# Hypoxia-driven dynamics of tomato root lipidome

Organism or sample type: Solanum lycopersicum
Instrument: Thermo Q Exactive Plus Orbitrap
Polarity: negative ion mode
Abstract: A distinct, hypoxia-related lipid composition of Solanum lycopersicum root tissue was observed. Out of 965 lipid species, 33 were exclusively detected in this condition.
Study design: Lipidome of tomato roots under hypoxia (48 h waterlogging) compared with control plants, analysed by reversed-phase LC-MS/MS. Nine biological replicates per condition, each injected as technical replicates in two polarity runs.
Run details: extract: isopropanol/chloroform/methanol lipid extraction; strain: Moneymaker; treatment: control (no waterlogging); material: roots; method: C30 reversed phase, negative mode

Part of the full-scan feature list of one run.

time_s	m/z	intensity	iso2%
73	163.8393	6.0e5	-
73	215.0840	4.9e5	-
73	165.8364	4.8e5	-
73	172.8292	4.5e5	-
73	303.9728	2.7e5	-
73	312.7691	2.5e5	-
73	319.8173	2.5e5	-
73	205.8392	2.2e5	-
73	153.8675	1.8e5	-
73	167.8333	1.6e5	-
73	339.2330	1.5e5	-
73	389.9382	1.5e5	-
73	217.0811	1.4e5	-
73	115.9149	1.3e5	-
73	277.8750	1.2e5	-
73	181.8886	8.9e4	-
73	195.9238	6.6e4	-
75	301.1658	5.3e5	-
75	278.0254	4.2e5	-
75	135.8936	3.7e5	-
75	179.8915	3.1e5	-
75	369.1530	2.5e5	-
75	293.8699	2.4e5	-
75	314.7662	2.1e5	-
75	132.8990	2.0e5	-
75	412.0836	1.6e5	-
75	118.9448	1.3e5	-
75	179.1855	1.3e5	-
75	134.8642	1.2e5	-
75	173.8682	1.1e5	-
75	150.8885	1.1e5	-
75	134.8956	9.2e4	-
75	129.8781	9.1e4	-
75	295.8668	8.7e4	-
75	144.9160	8.2e4	-
77	163.8964	2.7e5	-
77	322.7976	1.8e5	-
77	215.8681	1.4e5	-
77	332.8267	1.3e5	-
77	324.7948	1.2e5	-
77	180.8612	8.3e4	-
77	293.1399	7.8e4	-
77	135.9013	7.3e4	-
77	196.8538	6.9e4	-
78	237.1494	3.4e5	-
78	509.1639	2.0e5	-
78	112.9884	1.1e5	-
78	552.1754	8.0e4	-
78	331.8287	6.3e4	-
80	334.1661	6.0e5	-
80	540.1177	2.4e5	-
80	539.1102	1.6e5	-
80	396.1929	1.0e5	-
80	494.1114	7.6e4	-
80	112.0027	6.3e4	-
81	146.9221	5.8e5	-
83	190.9276	2.4e5	-
83	187.9259	1.0e5	-
83	279.1632	7.1e4	-
84	115.9151	1.6e5	-
84	253.1810	7.7e4	-
86	130.9277	3.8e5	-
86	196.9212	1.8e5	-
86	191.9188	7.4e4	-
86	112.9977	5.6e4	-
88	258.0568	1.0e5	-
88	162.9302	8.6e4	-
88	267.1532	7.9e4	-
88	238.1528	6.9e4	-
88	206.8828	6.2e4	-
88	265.1623	6.0e4	-
89	100.9245	6.2e5	-
89	190.9205	2.4e5	-
89	239.0671	1.4e5	-
89	287.9036	9.4e4	-
89	156.8938	9.2e4	-
89	241.9135	8.5e4	-
89	414.0766	7.4e4	-
91	257.0487	5.3e5	-
91	302.0465	4.5e5	-
91	148.9177	3.3e5	-
91	178.9769	9.1e4	-
91	661.3467	9.0e4	-
91	144.8672	7.7e4	-
91	116.9691	7.2e4	-
91	413.0786	5.9e4	-
92	315.2542	1.5e5	-
92	174.9254	9.9e4	-
94	144.9162	1.4e5	-
94	286.0516	1.0e5	-
94	160.8917	9.0e4	-
94	267.1967	8.2e4	-
94	161.8930	5.8e4	-
94	203.8831	5.7e4	-
94	128.9736	5.3e4	-
96	353.2006	3.7e5	-
96	421.2270	2.1e5	-
96	573.2344	1.3e5	-
96	481.2022	8.3e4	-
96	102.9402	5.7e4	-
96	112.9975	5.5e4	-
97	158.9672	7.4e4	-
97	150.9334	7.3e4	-
99	119.9230	2.1e5	-
99	144.9282	1.5e5	-
99	317.1330	6.3e4	-
100	147.9201	4.7e5	-
100	235.9259	4.0e5	-
100	342.8551	3.3e5	-
100	341.8574	2.7e5	-
100	351.0907	2.5e5	-
100	360.9736	2.4e5	-
100	148.9379	1.7e5	-
100	116.9238	1.7e5	-
100	206.9722	1.6e5	-
100	335.1697	1.5e5	-
100	154.9732	1.4e5	-
100	314.9681	1.4e5	-
100	144.9784	1.3e5	-
100	116.9678	1.3e5	-
100	229.1808	8.8e4	-
100	431.1672	7.8e4	-
100	207.9307	6.0e4	-
100	152.9775	5.7e4	-
102	359.2079	6.0e5	-
102	271.0646	3.3e5	-
102	145.9256	2.7e5	-
102	316.0621	2.5e5	-
102	441.1772	2.3e5	-
102	297.1710	1.4e5	-
102	462.2169	1.3e5	-
102	563.3186	1.2e5	-
102	158.9814	1.2e5	-
102	116.9315	1.2e5	-
102	395.1716	1.2e5	-
102	112.9802	1.1e5	-
102	198.9216	1.1e5	-
102	314.8609	9.6e4	-
102	107.9250	6.7e4	-
102	228.9055	5.6e4	-
102	316.9651	5.5e4	-
102	299.2230	5.5e4	-
102	491.7842	5.5e4	-
104	115.9236	2.6e5	-
104	416.2269	2.1e5	-
104	397.2268	1.8e5	-
104	302.2339	1.7e5	-
104	293.2124	1.5e5	-
104	144.8651	1.3e5	-
104	555.1536	1.2e5	-
104	277.1446	9.7e4	-
104	116.9306	8.5e4	-
104	310.1777	7.7e4	-
104	219.8782	6.3e4	-
104	108.9328	6.1e4	-
104	158.8922	6.1e4	-
105	160.9729	6.4e5	-
105	194.9293	1.7e5	-
105	148.9380	1.7e5	-
105	340.8597	1.3e5	-
105	343.8527	1.1e5	-
105	193.9309	1.0e5	-
105	132.9150	6.5e4	-
105	150.9153	6.5e4	-
105	120.9213	6.3e4	-
107	221.1544	5.6e5	-
107	562.3152	4.7e5	-
107	117.9239	3.1e5	-
107	217.1077	1.6e5	-
107	469.2809	1.5e5	-
107	475.2662	1.2e5	-
107	159.0407	1.1e5	-
107	116.9689	1.1e5	-
107	380.0935	9.4e4	-
107	144.9587	8.5e4	-
107	523.2001	6.5e4	-
107	228.9938	6.3e4	-
107	150.9800	6.3e4	-
107	396.0882	6.2e4	-
107	104.9276	5.3e4	-
108	171.1017	6.3e5	-
108	423.2756	4.2e5	-
108	101.9400	3.6e5	-
108	115.9151	2.8e5	-
108	115.9155	2.5e5	-
108	101.9227	2.3e5	-
108	295.2279	1.5e5	-
108	249.1495	1.3e5	-
108	291.1605	9.8e4	-
108	441.2528	8.4e4	-
108	100.9287	7.0e4	-
108	568.1983	6.7e4	-
108	109.9406	5.9e4	-
110	134.9206	3.4e5	-
110	339.2331	1.1e5	-
110	415.3180	1.1e5	-
110	595.2896	9.5e4	-
110	150.9900	8.5e4	-
110	393.2497	8.3e4	-
110	313.1745	5.9e4	-
